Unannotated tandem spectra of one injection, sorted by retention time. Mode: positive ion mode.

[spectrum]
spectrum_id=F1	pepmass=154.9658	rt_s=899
#m/z	intensité
83.049	4
89.954	4
90.948	36
91.950	6
98.979	3
100.943	12
109.927	5
109.987	10
111.984	33
112.989	5
113.935	3
113.963	3
114.947	6
126.968	6
129.994	5
130.962	9
131.961	3
132.958	100
133.981	5
134.964	4
135.048	4
137.095	4
142.954	50
143.951	3
144.027	4
149.971	8
150.969	92
153.007	3

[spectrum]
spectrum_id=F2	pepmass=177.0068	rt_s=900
#m/z	intensité
90.946	20
91.056	17
92.900	9
98.976	100
100.994	13
102.996	11
110.960	10
116.977	9
126.032	11
126.940	9
126.958	12
128.984	22
130.991	9
131.993	11
132.966	21
133.953	11
142.953	14
143.953	12
144.995	10
150.966	12
151.966	10
159.023	11
170.980	9
172.964	11
174.985	15
175.019	15
175.119	9
177.009	10

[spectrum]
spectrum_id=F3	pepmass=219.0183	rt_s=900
#m/z	intensité
98.975	100
99.977	9
100.990	9
116.986	45
117.931	14
131.002	8
132.960	8
133.966	8
139.964	8
142.956	9
143.958	10
149.964	9
155.976	9
156.034	8
156.971	21
158.014	10
158.999	33
160.975	9
161.096	14
174.987	10
176.869	11
177.021	20
180.944	16
185.980	9
191.993	8
193.981	9
195.022	29
217.104	55

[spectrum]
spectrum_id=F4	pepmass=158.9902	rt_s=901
#m/z	intensité
90.948	11
98.948	6
98.976	100
106.996	5
111.972	5
112.049	7
112.978	8
116.976	31
117.069	4
125.001	4
126.969	8
128.061	6
128.938	6
128.991	9
131.004	6
132.959	5
134.964	9
140.006	4
140.151	8
141.956	4
141.989	12
142.954	19
143.941	5
150.968	8
151.973	18
152.972	11
155.969	5
156.981	6

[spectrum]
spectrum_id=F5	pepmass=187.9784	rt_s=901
#m/z	intensité
84.959	28
90.948	7
98.976	100
99.982	10
100.944	9
113.962	9
116.985	30
118.047	8
118.969	10
120.998	6
128.989	10
130.061	7
132.958	7
133.001	15
133.979	9
136.958	7
139.052	7
140.001	11
145.005	20
146.023	8
146.999	15
159.006	8
161.018	6
162.990	7
163.022	39
168.138	7
170.006	9
181.025	11

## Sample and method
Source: Mus musculus
Acquired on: maXis
Run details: health: autism spectrum disorder model
Data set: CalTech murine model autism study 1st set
